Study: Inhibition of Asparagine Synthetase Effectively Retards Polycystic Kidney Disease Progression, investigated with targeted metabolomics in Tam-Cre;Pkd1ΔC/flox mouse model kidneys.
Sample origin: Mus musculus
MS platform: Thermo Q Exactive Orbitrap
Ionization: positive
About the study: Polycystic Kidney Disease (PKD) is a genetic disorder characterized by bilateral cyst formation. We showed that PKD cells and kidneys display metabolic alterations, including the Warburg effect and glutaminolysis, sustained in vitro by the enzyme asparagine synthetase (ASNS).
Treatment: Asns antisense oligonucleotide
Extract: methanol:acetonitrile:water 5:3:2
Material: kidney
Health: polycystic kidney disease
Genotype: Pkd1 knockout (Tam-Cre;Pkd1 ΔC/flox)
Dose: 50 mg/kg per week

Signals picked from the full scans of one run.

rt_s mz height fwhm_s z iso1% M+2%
146 482.813 6.4e4 2 - - -
146 258.243 9.5e4 3 - - -
146 556.036 8.5e4 2 - - -
146 742.536 7.5e4 5 - - -
146 141.066 6.9e4 9 - - -
146 507.867 6.1e4 1 - - -
146 431.249 5.8e4 11 - - -
146 541.361 5.6e4 2 3 98 -
146 526.686 5.3e4 3 3 101 -
146 94.053 5.1e4 3 - - -
146 723.541 5.0e4 9 - - -
146 748.528 6.2e5 22 1 47 -
146 828.552 3.1e5 21 1 49 -
146 573.359 2.7e5 2 2 72 -
146 551.345 2.3e5 1 2 105 -
146 371.277 2.0e5 4 - - -
146 553.823 1.9e5 2 2 57 -
146 604.406 1.4e5 1 - - -
146 410.348 1.3e5 2 - - -
146 478.293 1.3e5 2 - - -
146 398.363 1.1e5 5 - - -
146 554.385 1.1e5 2 3 76 -
146 349.295 1.1e5 3 - - -
146 415.303 1.0e5 4 - - -
146 528.309 7.1e4 2 - - -
146 778.536 6.6e4 3 - - -
146 480.335 6.5e4 2 - - -
146 707.542 6.4e4 4 - - -
146 745.594 6.0e4 3 - - -
146 525.034 5.7e4 2 - - -
146 81.619 5.6e4 21 - - -
146 496.340 5.3e4 2 - - -
146 84.510 5.3e4 18 - - -
146 745.558 5.2e4 2 - - -
146 89.731 5.0e4 6 - - -
146 438.379 5.0e4 2 - - -
146 726.543 4.9e4 15 - - -
147 87.092 1.3e6 4 - - -
147 99.092 2.9e5 5 - - -
147 107.061 2.3e5 6 - - -
147 366.321 2.1e5 3 - - -
147 322.295 1.1e5 4 - - -
147 305.269 8.6e4 3 - - -
147 658.474 8.5e4 1 - - -
147 119.082 7.5e4 5 - - -
147 539.709 6.4e4 2 3 87 -
147 813.620 5.8e4 15 - - -
147 270.316 5.6e4 5 - - -
147 530.288 5.5e4 2 - - -
147 812.521 5.3e4 14 - - -
147 715.215 4.9e4 8 - - -
147 139.098 4.8e4 3 - - -
147 152.995 4.7e4 12 - - -
147 327.251 1.6e5 4 - - -
147 531.810 1.2e5 1 2 79 -
147 663.393 9.0e4 1 - - -
147 99.014 8.3e4 3 - - -
147 407.756 7.3e4 5 - - -
147 278.610 6.3e4 3 - - -
147 485.854 5.7e4 4 - - -
147 614.448 1.2e5 1 - - -
147 560.379 1.2e5 1 - - -
147 394.353 5.1e4 4 - - -
147 502.293 9.8e5 4 1 29 -
147 151.098 2.8e5 9 - - -
147 152.118 1.2e5 9 - - -
147 524.275 9.5e4 4 - - -
147 521.308 8.8e4 1 - - -
147 734.509 6.0e4 3 - - -
148 128.118 9.2e5 4 - - -
148 126.103 7.7e5 5 1 6 -
148 112.087 4.5e5 5 - - -
148 113.107 2.6e5 4 - - -
148 70.065 2.2e5 5 - - -
148 516.353 1.5e5 1 - - -
148 570.421 1.4e5 1 - - -
148 125.107 1.4e5 3 - - -
148 169.145 1.2e5 2 - - -
148 952.579 8.6e4 1 - - -
148 380.301 8.2e4 1 - - -
148 371.101 7.8e4 5 - - -
148 90.008 6.0e4 2 - - -
148 401.727 5.7e4 5 - - -
148 208.156 5.5e4 6 - - -
148 369.351 4.9e4 6 - - -
148 385.256 4.9e4 2 - - -
148 477.282 9.9e4 1 - - -
148 908.553 9.8e4 1 1 71 -
148 854.568 6.2e4 3 - - -
148 526.395 1.2e5 2 - - -
148 472.327 1.1e5 2 - - -
148 531.350 7.8e4 1 - - -
148 283.263 7.4e4 3 - - -
148 705.487 6.8e4 1 2 55 -
148 864.526 1.2e5 2 1 61 -
148 722.505 9.1e4 2 - - -
148 299.258 6.3e4 2 - - -
149 482.369 1.6e5 1 - - -
149 487.324 1.5e5 1 - - -
149 678.480 1.2e5 2 1 45 -
149 111.522 1.2e5 5 - - -
149 428.301 9.4e4 1 - - -
149 433.256 8.3e4 2 - - -
149 683.474 8.1e4 1 - - -
149 869.482 6.7e4 1 - - -
149 690.481 5.7e4 2 - - -
149 315.174 2.6e5 1 - - -
149 443.298 2.4e5 1 1 25 -
149 438.343 1.5e5 1 - - -
149 820.500 1.2e5 1 1 58 -
149 99.014 1.0e5 2 - - -
149 448.290 8.3e4 3 - - -
149 425.215 7.7e5 2 1 22 -
149 399.272 3.1e5 1 - - -
149 634.453 2.3e5 2 1 32 -
149 394.316 1.9e5 1 - - -
149 440.385 1.4e5 2 - - -
149 661.963 7.6e4 1 - - -
149 639.408 6.1e4 1 - - -
149 342.337 6.0e4 5 - - -
149 574.395 4.8e4 1 - - -
150 144.982 6.7e5 22 - - -
150 355.245 2.7e5 1 - - -
150 639.448 1.4e5 1 - - -
150 776.474 1.3e5 1 1 51 -
150 350.290 1.1e5 1 - - -
150 714.214 8.3e4 9 - - -
150 420.764 5.4e4 8 - - -
150 602.429 4.8e4 2 - - -
150 590.426 2.1e5 2 1 40 -
150 595.382 8.3e4 1 - - -
150 630.479 6.5e4 3 - - -
150 737.403 5.2e4 1 - - -
150 641.925 5.1e4 1 - - -
150 546.400 2.4e5 2 1 34 -
150 551.356 1.3e5 2 - - -
150 617.435 1.2e5 1 2 61 -
150 732.448 8.6e4 1 - - -
150 619.912 5.3e4 1 2 66 -
150 87.092 1.2e6 2 - - -
150 128.118 9.3e5 6 1 7 -
150 126.103 7.8e5 2 - - -
150 101.108 1.5e5 2 - - -
150 114.103 1.1e5 2 - - -
150 586.453 7.9e4 1 - - -
151 502.374 2.5e5 2 1 22 -
151 637.494 2.2e5 1 1 39 -
151 595.421 1.2e5 1 2 49 -
151 463.303 2.1e5 2 1 27 -
151 352.230 2.0e5 2 1 22 -
151 507.329 1.6e5 2 1 28 -
151 659.476 1.1e5 1 1 48 -
151 573.408 1.0e5 2 2 62 -
151 597.899 5.7e4 1 - - -
151 458.348 2.2e5 2 1 28 -
151 419.277 1.9e5 2 1 24 -
151 542.427 1.2e5 1 1 34 -
151 111.522 1.2e5 6 - - -
151 575.886 8.8e4 1 - - -
151 411.268 7.4e4 1 - - -
151 163.112 5.6e4 1 - - -
151 190.135 3.8e5 1 - - -
151 96.068 2.5e5 1 - - -
151 125.071 2.0e5 2 - - -
151 414.321 1.5e5 2 - - -
151 135.067 5.6e4 10 - - -
152 551.395 1.4e5 2 2 51 -
152 498.400 1.2e5 2 - - -
152 553.873 1.1e5 1 2 57 -
152 298.347 9.1e4 8 - - -
152 375.251 7.4e4 2 - - -
152 370.295 6.3e4 2 - - -
152 90.008 4.8e4 2 - - -
152 443.298 4.8e4 3 - - -
152 454.374 1.4e5 1 - - -
152 459.329 8.7e4 2 - - -
152 438.342 4.7e4 4 - - -
152 182.985 6.0e5 31 1 6 -
152 529.382 1.6e5 2 2 71 -
152 531.860 1.1e5 1 2 65 -
153 102.128 6.0e5 17 - - -
153 410.348 1.8e5 2 - - -
153 415.303 1.5e5 2 - - -
153 411.740 1.4e5 33 - - -
153 214.216 9.0e4 1 - - -
153 507.369 2.7e5 1 2 65 -
153 371.277 2.1e5 2 - - -
153 366.321 1.6e5 1 - - -
153 509.846 1.4e5 1 2 66 -
153 349.295 6.2e4 1 - - -
153 139.123 5.2e4 8 - - -
153 438.379 4.9e4 4 - - -
153 101.071 9.2e5 14 - - -
153 100.063 3.5e5 1 - - -
153 202.109 2.0e5 2 - - -
153 138.066 1.9e5 1 - - -
153 82.053 1.8e5 1 - - -
153 463.131 1.2e5 1 - - -
153 445.120 7.3e4 1 - - -
153 94.053 6.7e4 1 - - -
153 770.510 6.7e4 11 - - -
153 147.067 6.4e4 1 - - -
153 419.250 4.9e4 2 - - -
153 485.356 2.5e5 2 2 48 -
153 327.251 1.9e5 2 1 25 -
153 487.833 1.7e5 2 2 59 -
153 322.295 1.4e5 1 - - -
153 305.269 7.6e4 2 - - -
153 220.119 5.2e4 7 - - -
153 368.352 5.1e4 5 - - -
154 463.343 2.8e5 2 2 33 -
154 465.820 2.1e5 1 2 37 -
154 383.101 7.4e4 4 - - -
154 164.118 5.0e4 16 - - -
154 441.330 1.5e5 2 2 33 -
154 302.215 7.2e4 2 - - -
154 864.626 5.0e4 1 - - -
155 428.373 7.5e5 6 1 25 4
155 224.056 2.5e5 2 - - -
155 443.807 2.1e5 1 2 36 -
155 555.397 5.4e4 7 - - -
155 127.106 5.1e4 6 - - -
155 114.103 1.1e5 3 - - -
155 166.134 5.5e4 2 - - -
155 820.598 8.8e4 1 - - -
155 228.232 6.7e4 3 - - -
156 600.468 1.1e6 2 1 35 7
156 605.424 3.0e5 2 1 31 -
156 776.577 1.3e5 1 - - -
156 781.529 6.3e4 1 - - -
156 378.321 3.0e5 2 1 22 -
156 104.107 1.0e5 3 - - -
156 528.309 6.6e4 3 - - -
156 533.403 5.4e4 6 - - -
156 102.128 7.0e5 21 - - -
156 654.332 5.6e5 2 1 36 -
156 637.306 4.5e5 1 1 33 -
156 682.364 2.8e5 1 1 40 -
156 659.288 2.4e5 1 1 49 -
156 576.466 2.0e5 7 - - -
156 680.348 1.8e5 1 1 41 -
156 737.502 9.9e4 2 1 65 -
156 584.473 9.6e4 2 - - -
156 167.154 6.8e4 5 - - -
156 621.397 5.1e4 1 - - -
157 561.397 5.5e5 2 1 27 7
157 577.371 9.9e4 2 - - -
157 555.385 6.3e4 5 - - -
157 187.112 5.7e4 2 - - -
157 202.135 4.9e5 2 1 16 -
157 218.130 7.5e4 1 - - -
157 201.127 5.8e4 1 - - -
157 570.367 4.8e4 6 - - -
157 98.512 1.3e6 10 - - -
157 688.521 4.7e5 1 1 35 8
157 693.476 1.6e5 1 - - -
157 495.389 5.1e4 2 - - -
157 531.408 1.4e6 6 1 28 5
157 553.390 1.1e6 7 1 30 -
157 517.371 9.5e5 2 1 27 8
157 496.421 2.3e5 2 1 30 -
157 430.389 1.9e5 5 1 34 -
157 540.447 1.2e5 2 1 34 -
157 489.319 1.1e5 2 - - -
157 533.345 1.0e5 2 - - -
157 577.469 9.1e4 5 - - -
157 368.425 8.5e4 31 - - -
157 81.046 5.4e4 1 - - -
157 112.520 4.8e4 2 - - -
158 644.495 6.1e5 2 1 35 -
158 304.300 5.7e5 9 1 23 -
158 361.366 2.7e5 5 1 14 -
158 649.450 2.0e5 1 1 36 -
158 569.364 1.2e5 7 - - -
158 451.363 1.2e5 2 - - -
158 85.395 9.6e4 33 - - -
158 450.379 8.4e4 3 - - -
158 112.063 6.9e4 6 - - -
158 204.124 5.1e4 14 - - -
158 783.070 5.0e4 2 - - -
158 777.562 4.9e4 13 - - -
158 707.542 4.8e4 9 - - -
158 452.395 2.5e5 2 1 24 67
158 407.337 1.2e5 2 - - -
158 195.123 1.1e5 4 - - -
158 364.314 1.1e5 2 - - -
158 398.233 1.1e5 1 - - -
158 407.279 1.0e5 1 - - -
158 412.242 7.8e4 21 - - -
158 445.293 6.1e4 2 - - -
158 770.606 4.7e4 6 - - -
158 409.372 7.2e4 2 - - -
159 363.311 3.7e5 2 - - -
159 478.293 1.6e5 4 - - -
159 406.353 5.6e4 2 - - -
159 380.337 1.4e6 2 1 21 -
159 385.292 1.2e6 2 1 18 -
159 408.368 2.5e5 2 - - -
159 569.385 1.1e5 5 - - -
159 422.290 7.9e4 2 - - -
159 256.264 6.6e4 1 - - -
159 564.429 5.4e4 6 - - -
159 457.314 5.3e4 2 - - -
159 360.363 9.6e5 6 - - -
159 427.245 2.3e5 1 1 25 -
159 450.321 7.4e4 1 - - -
159 405.263 7.0e4 1 - - -
159 815.701 6.0e4 18 - - -
159 399.764 5.4e4 15 - - -
159 413.287 5.0e4 3 - - -
160 144.982 5.9e5 3 - - -
160 300.272 1.0e5 5 - - -
160 90.009 5.0e4 6 - - -
160 162.076 4.9e4 8 - - -
160 340.348 8.4e4 3 - - -
160 81.046 5.1e4 2 - - -
161 387.268 1.2e5 2 - - -
161 142.134 6.6e4 13 - - -
161 339.345 5.5e5 4 - - -
161 385.292 1.3e6 2 1 22 -
161 363.311 3.4e5 2 - - -
161 381.340 2.3e5 2 - - -
161 200.093 1.1e5 4 - - -
161 188.093 9.8e4 6 - - -
161 409.372 4.8e4 1 - - -
161 429.261 5.4e4 1 - - -
162 364.342 2.3e5 2 1 17 -
162 362.327 8.8e4 2 - - -
162 341.266 1.1e6 2 1 20 -
162 336.311 7.4e5 2 1 20 -
162 319.284 4.3e5 2 1 19 -
162 796.526 7.0e4 19 - - -
163 354.246 3.6e5 2 1 25 -
163 702.537 1.3e5 2 1 39 -
163 746.563 5.0e4 6 - - -
163 128.118 1.2e6 4 - - -
163 97.076 1.1e6 4 1 4 -
163 123.079 9.5e5 6 - - -
163 95.061 5.4e5 6 - - -
163 96.056 2.4e5 3 - - -
163 140.118 1.8e5 1 - - -
163 142.098 1.3e5 3 - - -
163 297.240 1.1e5 2 - - -
163 166.134 6.5e4 4 - - -
163 275.258 5.9e4 2 - - -
163 147.067 5.7e4 4 - - -
163 640.536 5.0e4 3 - - -
163 111.055 4.7e4 22 - - -
163 144.982 5.7e5 2 - - -
163 181.108 7.3e4 5 - - -
163 658.510 3.5e5 2 1 33 -
163 413.283 8.9e4 2 - - -
163 663.466 8.7e4 3 1 46 -
163 820.526 4.8e4 18 - - -
164 111.522 7.7e4 1 - - -
164 225.098 6.0e4 5 - - -
164 614.484 8.3e5 3 1 35 7
164 619.439 2.4e5 3 1 45 -
164 216.151 1.2e5 1 - - -
164 427.245 9.2e4 1 - - -
164 471.329 7.2e4 2 - - -
164 635.413 5.7e4 3 - - -
164 466.374 5.1e4 1 - - -
165 352.321 6.7e4 2 - - -
165 114.066 6.1e4 4 - - -
165 427.303 5.9e4 1 - - -
165 220.119 5.7e4 6 - - -
165 132.102 5.5e4 22 - - -
165 164.118 5.5e4 1 - - -
165 191.093 5.4e4 9 - - -
165 144.066 4.8e4 14 - - -
165 87.092 1.3e6 4 1 2 -
165 126.103 7.9e5 4 - - -
165 575.413 4.6e5 2 1 39 -
165 151.098 2.9e5 6 - - -
165 169.145 1.3e5 2 - - -
165 464.358 6.6e4 1 - - -
165 383.277 6.3e4 2 - - -
165 378.321 4.9e4 6 - - -
166 531.387 8.1e5 3 1 30 7
166 400.378 3.1e5 6 1 22 -
166 775.547 1.7e5 20 - - -
166 547.361 1.3e5 2 - - -
166 154.097 1.2e5 5 - - -
166 591.387 8.5e4 2 - - -
166 554.463 8.4e4 3 - - -
166 300.290 7.6e4 2 - - -
166 316.231 1.2e5 2 - - -
166 465.378 7.5e4 3 - - -
166 487.361 1.4e6 3 1 30 4
166 510.436 1.7e5 3 1 31 -
166 528.438 1.3e5 3 - - -
166 90.008 4.8e4 6 - - -
167 74.096 1.4e6 6 - - -
167 98.512 1.2e6 2 - - -
167 144.982 6.0e5 12 - - -
167 146.980 3.4e5 71 - - -
167 112.528 6.1e4 4 - - -
167 200.972 5.4e4 28 - - -
167 466.410 2.8e5 3 - - -
